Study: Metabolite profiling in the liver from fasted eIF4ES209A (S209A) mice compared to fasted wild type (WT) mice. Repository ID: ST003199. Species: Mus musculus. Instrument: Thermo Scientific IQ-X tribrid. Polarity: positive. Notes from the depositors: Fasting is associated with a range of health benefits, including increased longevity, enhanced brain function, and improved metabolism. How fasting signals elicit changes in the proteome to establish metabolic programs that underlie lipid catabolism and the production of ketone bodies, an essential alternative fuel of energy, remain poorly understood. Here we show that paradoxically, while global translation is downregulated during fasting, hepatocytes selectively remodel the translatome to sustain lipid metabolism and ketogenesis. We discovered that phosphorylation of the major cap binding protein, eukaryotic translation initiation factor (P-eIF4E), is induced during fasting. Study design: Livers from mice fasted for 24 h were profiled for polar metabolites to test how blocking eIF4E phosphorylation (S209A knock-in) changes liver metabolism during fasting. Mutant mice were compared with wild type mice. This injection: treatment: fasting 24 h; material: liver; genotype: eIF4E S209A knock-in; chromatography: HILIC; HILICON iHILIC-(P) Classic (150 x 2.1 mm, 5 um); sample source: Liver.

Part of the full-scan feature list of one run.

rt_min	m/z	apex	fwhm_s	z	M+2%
9.85	645.132	5.2e4	11	-	-
9.85	123.061	4.9e4	17	-	-
9.85	596.188	4.8e4	13	-	-
9.85	839.475	4.6e4	17	-	-
9.85	72.673	3.9e4	6	-	-
9.85	124.052	3.6e4	19	-	-
9.87	370.099	2.7e5	8	1	-
9.87	248.170	1.5e5	104	-	-
9.87	101.071	1.5e5	246	-	-
9.87	212.107	1.2e5	39	-	-
9.87	88.112	1.1e5	157	-	-
9.87	353.072	8.9e4	8	-	-
9.87	676.042	8.8e4	8	-	-
9.87	904.053	8.1e4	8	-	-
9.87	144.066	7.8e4	26	-	-
9.87	810.460	5.9e4	9	-	-
9.87	102.055	5.5e4	154	-	-
9.87	783.578	4.9e4	22	-	-
9.87	758.570	4.8e4	25	-	-
9.87	375.054	4.3e4	8	-	-
9.87	289.177	4.2e4	86	-	-
9.87	810.632	4.0e4	11	-	-
9.87	270.148	3.8e4	32	-	-
9.90	227.116	3.3e5	11	-	-
9.90	230.140	1.5e5	162	-	-
9.90	212.086	1.1e5	69	-	-
9.90	212.105	8.9e4	25	-	-
9.90	266.089	5.0e4	17	-	-
9.90	125.090	3.8e4	157	-	-
9.90	680.784	3.7e4	16	-	-
9.92	194.085	5.7e5	38	1	7
9.92	134.045	3.0e5	8	-	-
9.92	444.032	3.0e5	9	1	-
9.92	291.083	2.6e5	9	-	-
9.92	190.108	2.3e5	105	-	-
9.92	239.139	2.1e5	20	1	-
9.92	590.090	1.6e5	9	-	-
9.92	365.208	1.1e5	64	1	-
9.92	400.245	1.0e5	23	1	-
9.92	107.053	8.6e4	11	-	-
9.92	397.166	7.2e4	9	-	-
9.92	288.254	7.0e4	90	-	-
9.92	235.913	5.6e4	32	-	-
9.92	126.066	5.3e4	159	-	-
9.92	689.065	4.6e4	6	-	-
9.92	870.569	4.5e4	14	-	-
9.92	350.102	4.3e4	11	-	-
9.95	247.094	5.1e5	61	1	-
9.95	383.219	1.3e5	17	1	-
9.95	557.613	9.6e4	9	-	-
9.95	257.150	9.4e4	97	-	-
9.95	212.139	8.4e4	15	-	-
9.95	166.086	7.9e4	160	-	-
9.95	313.176	5.9e4	41	-	-
9.95	262.092	5.9e4	6	-	-
9.95	312.194	5.7e4	59	-	-
9.95	370.247	5.1e4	41	-	-
9.95	979.182	4.9e4	9	-	-
9.95	204.087	4.6e4	50	-	-
9.95	297.160	4.6e4	48	-	-
9.97	903.897	6.5e4	14	-	-
9.97	212.080	4.2e4	83	-	-
10.00	226.180	6.1e5	75	1	-
10.00	709.936	3.8e5	14	-	-
10.00	709.792	3.6e5	11	-	-
10.00	711.127	3.4e5	8	1	16
10.00	710.222	3.3e5	11	-	-
10.00	828.090	2.6e5	11	-	-
10.00	827.923	1.7e5	12	3	-
10.00	172.116	1.5e5	108	-	-
10.00	828.425	1.5e5	12	-	-
10.00	621.570	1.3e5	6	-	-
10.00	621.445	1.2e5	11	-	-
10.00	194.118	1.2e5	36	-	-
10.00	621.194	1.1e5	12	-	-
10.00	310.097	6.7e4	50	-	-
10.00	870.530	6.5e4	23	-	-
10.00	679.211	6.1e4	8	-	-
10.00	350.229	6.0e4	17	-	-
10.00	277.103	5.4e4	8	-	-
10.00	827.756	5.1e4	12	-	-
10.00	325.213	5.0e4	28	-	-
10.00	674.074	4.9e4	9	-	-
10.00	276.156	3.9e4	18	-	-
10.00	288.193	3.8e4	56	-	-
10.00	636.144	3.7e4	12	-	-
10.00	260.186	3.7e4	40	-	-
10.02	710.079	4.0e5	12	-	-
10.02	669.080	3.1e5	11	1	46
10.02	484.117	1.7e5	11	1	-
10.02	568.138	1.0e5	11	-	-
10.02	153.288	9.6e4	9	-	-
10.02	153.292	7.0e4	9	-	-
10.02	565.139	5.7e4	9	-	-
10.02	679.068	5.2e4	15	-	-
10.02	320.218	4.9e4	15	-	-
10.02	246.110	3.9e4	17	-	-
10.05	710.365	1.5e5	11	-	-
10.05	613.101	1.0e5	9	-	-
10.05	710.508	9.7e4	12	-	-
10.05	613.113	8.8e4	9	-	-
10.05	660.917	7.7e4	9	-	-
10.05	263.088	6.4e4	11	-	-
10.05	660.774	6.2e4	11	-	-
10.07	635.141	1.7e5	14	-	-
10.07	621.319	1.4e5	11	-	-
10.07	709.649	9.5e4	12	1	-
10.07	621.696	6.9e4	12	-	-
10.07	249.072	6.3e4	8	-	-
10.07	355.020	6.2e4	8	-	-
10.07	550.128	4.4e4	11	-	-
10.07	660.631	3.9e4	12	-	-
10.07	154.086	3.8e4	62	-	-
10.10	556.138	3.0e5	9	1	-
10.10	408.235	2.1e5	14	1	-
10.10	397.103	1.0e5	11	-	-
10.10	295.150	3.8e4	15	-	-
10.13	72.081	2.6e5	14	-	-
10.13	195.616	2.4e5	17	2	-
10.13	221.150	1.6e5	9	-	-
10.15	746.099	6.0e4	8	-	-
10.18	147.113	2.0e5	11	-	-
10.21	375.225	6.0e5	8	1	-
10.21	338.031	3.0e5	9	1	-
10.21	248.077	1.3e5	8	-	-
10.21	388.111	1.3e5	8	2	-
10.21	810.566	6.1e4	14	-	-
10.21	254.161	4.6e4	12	-	-
10.21	228.663	4.1e4	11	-	-
10.23	132.102	5.0e5	16	1	-
10.23	164.128	2.4e5	12	-	-
10.23	508.004	1.4e5	11	-	-
10.23	368.042	1.1e5	8	-	-
10.23	548.085	9.4e4	9	2	-
10.23	283.602	6.1e4	9	-	-
10.23	566.196	5.6e4	9	-	-
10.23	939.893	4.4e4	12	-	-
10.23	277.032	4.1e4	9	-	-
10.23	218.139	4.1e4	64	-	-
10.26	537.100	1.9e5	8	2	-
10.26	664.787	1.2e5	14	2	-
10.26	256.031	1.1e5	9	-	-
10.26	259.022	1.0e5	12	-	-
10.31	281.107	8.1e4	16	-	-
10.33	184.090	1.3e5	13	-	-
10.33	191.082	1.2e5	22	-	-
10.33	484.976	7.5e4	9	-	-
10.33	506.946	5.2e4	9	-	-
10.33	405.011	3.7e4	9	-	-
10.33	502.003	3.7e4	8	-	-
10.36	444.032	5.5e5	9	1	-
10.36	204.148	1.5e5	11	-	-
10.36	158.129	8.8e4	11	-	-
10.36	870.642	3.6e4	13	-	-
10.39	606.085	3.1e5	9	1	-
10.39	190.098	1.2e5	20	-	-
10.39	193.097	7.7e4	19	-	-
10.39	246.134	6.3e4	17	-	-
10.39	903.820	5.7e4	14	-	-
10.39	173.071	5.5e4	22	-	-
10.39	810.457	4.6e4	11	-	-
10.39	628.067	3.8e4	8	-	-
10.44	309.166	5.5e5	17	1	-
10.44	775.213	2.2e5	9	-	-
10.44	388.191	8.0e4	22	-	-
10.44	904.014	5.3e4	9	-	-
10.44	173.103	4.2e4	16	-	-
10.47	351.188	4.6e4	13	-	-
10.49	870.568	4.1e4	14	-	-
10.52	205.155	2.4e5	13	1	-
10.52	364.204	5.9e4	11	2	-
10.54	306.076	5.4e5	11	1	3
10.54	310.188	1.0e5	11	-	-
10.54	328.058	5.4e4	8	-	-
10.54	177.033	3.8e4	11	-	-
10.57	147.113	1.5e5	16	-	-
10.60	234.663	7.0e4	11	2	-
10.60	129.102	5.3e4	17	-	-
10.60	187.108	5.0e4	157	-	-
10.60	940.051	4.4e4	30	-	-
10.60	839.331	3.9e4	8	-	-
10.60	627.201	3.8e4	9	-	-
10.62	207.124	1.7e5	159	1	-
10.62	194.154	1.5e5	153	-	-
10.62	198.124	1.2e5	144	-	-
10.62	826.852	1.1e5	8	-	-
10.62	206.140	8.8e4	157	-	-
10.62	103.087	8.7e4	13	-	-
10.62	185.627	7.9e4	204	-	-
10.62	708.946	7.8e4	24	-	-
10.62	810.597	6.8e4	13	-	-
10.62	330.074	6.7e4	38	-	-
10.62	168.066	5.0e4	99	-	-
10.62	708.731	4.8e4	11	-	-
10.62	903.972	4.5e4	17	-	-
10.62	405.201	4.3e4	38	-	-
10.62	198.209	4.2e4	136	-	-
10.62	903.857	3.8e4	14	-	-
10.62	157.097	3.7e4	243	-	-
10.65	112.051	1.4e5	116	-	-
